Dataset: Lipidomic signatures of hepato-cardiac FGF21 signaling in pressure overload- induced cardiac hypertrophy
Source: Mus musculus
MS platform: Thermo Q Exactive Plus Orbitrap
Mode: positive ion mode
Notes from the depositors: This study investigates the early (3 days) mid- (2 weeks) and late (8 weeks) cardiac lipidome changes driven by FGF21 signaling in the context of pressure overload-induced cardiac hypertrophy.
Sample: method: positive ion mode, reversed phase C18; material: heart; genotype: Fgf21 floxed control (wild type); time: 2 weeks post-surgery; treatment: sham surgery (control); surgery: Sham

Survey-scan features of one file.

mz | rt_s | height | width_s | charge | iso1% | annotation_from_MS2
701.560 | 300 | 1.1e7 | 7 | 1 | 45 | SM 34:2;O2, C39H77N2O6P [M+H]+
854.568 | 302 | 1.0e7 | 8 | 1 | 52 | PC 42:10, C50H80NO8P [M+H]+
804.552 | 307 | 1.5e7 | 15 | 1 | 49 | PC 38:7, C46H78NO8P [M+H]+
880.584 | 309 | 3.1e6 | 7 | 1 | 57 |
754.538 | 312 | 3.1e6 | 9 | 1 | 47 |
830.563 | 318 | 7.4e8 | 7 | 1 | 49 |
762.506 | 320 | 1.3e7 | 7 | 1 | 48 |
812.522 | 320 | 5.4e6 | 6 | 1 | 50 |
852.547 | 323 | 5.9e6 | 15 | 1 | 50 |
730.538 | 324 | 1.3e7 | 9 | 1 | 44 | PC 32:2, C40H76NO8P [M+H]+
689.560 | 329 | 7.2e6 | 8 | 1 | 41 |
792.552 | 333 | 1.7e7 | 10 | - | - | C45H79NO8P+
793.557 | 336 | 9.1e6 | 10 | 1 | 28 |
756.554 | 338 | 3.1e7 | 11 | 1 | 46 | PC 34:3, C42H78NO8P [M+H]+
788.520 | 339 | 1.4e8 | 7 | 1 | 46 |
806.565 | 341 | 1.5e8 | 8 | 1 | 51 | PC 38:6, C46H80NO8P [M+H]+
856.583 | 341 | 9.1e6 | 8 | 1 | 50 | PC 42:9, C50H82NO8P [M+H]+
780.553 | 342 | 5.9e7 | 8 | 1 | 48 |
738.507 | 344 | 4.7e6 | 7 | 1 | 43 |
832.582 | 347 | 1.4e7 | 8 | 1 | 48 | PC 40:7, C48H82NO8P [M+H]+
719.570 | 347 | 1.1e7 | 7 | 1 | 43 |
575.503 | 347 | 3.6e6 | 8 | 1 | 42 | C37H67O4+
818.568 | 350 | 8.0e6 | 12 | 1 | 50 | C47H81NO8P+
782.564 | 356 | 1.5e8 | 9 | 1 | 45 |
814.573 | 356 | 5.7e6 | 9 | 1 | 53 |
804.550 | 357 | 4.7e6 | 11 | 1 | 47 |
768.554 | 358 | 3.9e6 | 9 | 1 | 46 |
714.507 | 359 | 4.4e6 | 8 | 1 | 44 | PE 34:3, C39H72NO8P [M+H]+
764.523 | 364 | 1.2e7 | 8 | 1 | 47 |
738.507 | 366 | 3.9e6 | 11 | 1 | 42 |
369.351 | 371 | 4.7e6 | 7 | 1 | 28 | C27H45+
756.554 | 371 | 2.6e7 | 7 | 1 | 45 | PC 34:3, C42H78NO8P [M+H]+
790.538 | 371 | 1.1e7 | 7 | 1 | 46 |
776.523 | 371 | 6.1e6 | 7 | 1 | 43 |
816.588 | 371 | 5.7e6 | 9 | 1 | 47 | PC O-40:8, C48H82NO7P [M+H]+
744.554 | 373 | 2.2e7 | 8 | 1 | 42 |
794.569 | 373 | 8.2e6 | 8 | 1 | 46 |
822.597 | 373 | 6.0e6 | 7 | 1 | 53 |
776.558 | 373 | 5.0e6 | 8 | 1 | 47 |
828.547 | 375 | 6.1e6 | 9 | 1 | 51 |
